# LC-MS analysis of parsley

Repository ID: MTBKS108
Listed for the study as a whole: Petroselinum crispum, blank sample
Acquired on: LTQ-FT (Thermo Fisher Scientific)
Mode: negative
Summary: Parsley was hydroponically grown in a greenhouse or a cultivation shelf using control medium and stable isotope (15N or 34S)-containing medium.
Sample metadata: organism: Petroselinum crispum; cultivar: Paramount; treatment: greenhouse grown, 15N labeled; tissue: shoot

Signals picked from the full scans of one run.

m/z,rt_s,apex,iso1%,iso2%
477.1461,835,3.2e4,-,-
567.1540,835,2.9e4,-,-
675.2118,835,2.5e4,-,-
389.1303,835,1.9e4,-,-
205.0357,835,1.7e4,-,-
601.1291,837,6.6e4,14,-
813.2502,837,5.5e4,33,-
771.2397,837,5.3e4,27,-
945.2925,837,4.9e4,-,-
857.2765,837,3.9e4,33,-
1381.2778,837,3.0e4,-,-
625.2191,837,2.8e4,-,-
741.2287,837,2.4e4,-,-
1105.0328,837,2.2e4,-,-
789.3219,837,1.7e4,-,-
535.1878,837,1.7e4,-,-
565.1981,837,1.7e4,-,-
223.0462,837,1.6e4,-,-
815.2663,839,8.2e4,-,-
769.2237,839,7.5e4,-,-
841.2447,839,6.7e4,-,-
637.1830,839,3.2e4,-,-
1147.3388,839,3.1e4,-,-
441.0862,839,2.5e4,-,-
669.2453,839,2.1e4,-,-
985.2880,839,2.1e4,-,-
547.1515,839,1.7e4,-,-
739.2134,841,5.4e4,-,-
845.1101,841,5.3e4,22,-
649.1828,841,5.0e4,30,-
581.6098,841,4.8e4,-,-
526.2203,841,4.7e4,-,-
737.2343,841,4.7e4,39,-
1211.3919,841,4.5e4,-,-
1225.3710,841,4.4e4,-,-
650.0293,841,4.0e4,-,-
635.2032,841,3.5e4,-,-
607.1724,841,3.4e4,-,-
480.4621,841,3.4e4,-,-
871.2550,841,3.4e4,-,-
736.7019,841,3.2e4,-,-
473.1509,841,3.2e4,-,-
351.0411,841,3.1e4,-,-
552.5305,841,3.0e4,-,-
1249.3715,841,2.7e4,-,-
825.2486,841,2.4e4,-,-
409.2849,841,2.3e4,-,-
850.0366,841,2.2e4,-,-
941.2604,841,2.1e4,-,-
442.0271,841,2.1e4,-,-
941.2971,841,2.1e4,-,-
703.1594,841,1.8e4,-,-
663.1980,841,1.7e4,-,-
780.2114,841,1.7e4,-,-
502.3020,841,1.7e4,-,-
931.2757,841,1.6e4,-,-
811.2344,841,1.6e4,-,-
915.2655,842,6.8e4,39,-
957.2555,842,5.5e4,-,-
513.1096,842,5.4e4,-,-
497.1145,842,5.1e4,-,-
675.1616,842,4.9e4,22,-
981.2555,842,3.8e4,-,-
527.0728,842,3.6e4,-,-
765.1924,842,2.7e4,-,-
1047.2860,842,2.6e4,-,-
443.1042,842,2.1e4,-,-
777.1920,842,2.0e4,-,-
601.1516,842,2.0e4,-,-
661.1141,842,1.9e4,-,-
487.1301,842,1.6e4,-,-
619.1420,844,9.9e4,17,-
485.0995,844,9.7e4,17,-
603.1409,844,9.1e4,25,-
617.1192,844,7.9e4,20,-
647.1518,844,7.3e4,26,-
471.1353,844,6.9e4,-,-
263.0671,844,5.4e4,-,-
929.2452,844,5.2e4,34,-
617.1272,844,5.1e4,16,-
953.2443,844,4.8e4,39,-
439.0989,844,4.1e4,-,-
650.0516,844,3.3e4,-,-
751.1613,844,3.2e4,-,-
309.0464,844,3.1e4,-,-
633.1875,844,2.9e4,-,-
427.1091,844,2.8e4,-,-
308.0706,844,2.7e4,-,-
737.1841,844,2.5e4,-,-
397.0623,844,2.3e4,-,-
575.1310,844,2.3e4,-,-
561.1668,844,2.1e4,-,-
618.1449,844,2.1e4,44,83
779.1706,844,2.0e4,-,-
573.1414,844,1.9e4,-,-
767.2456,844,1.8e4,-,-
616.1292,844,1.7e4,-,-
581.6373,845,3.1e4,-,-
480.4837,845,1.9e4,-,-
552.5542,845,1.7e4,-,-
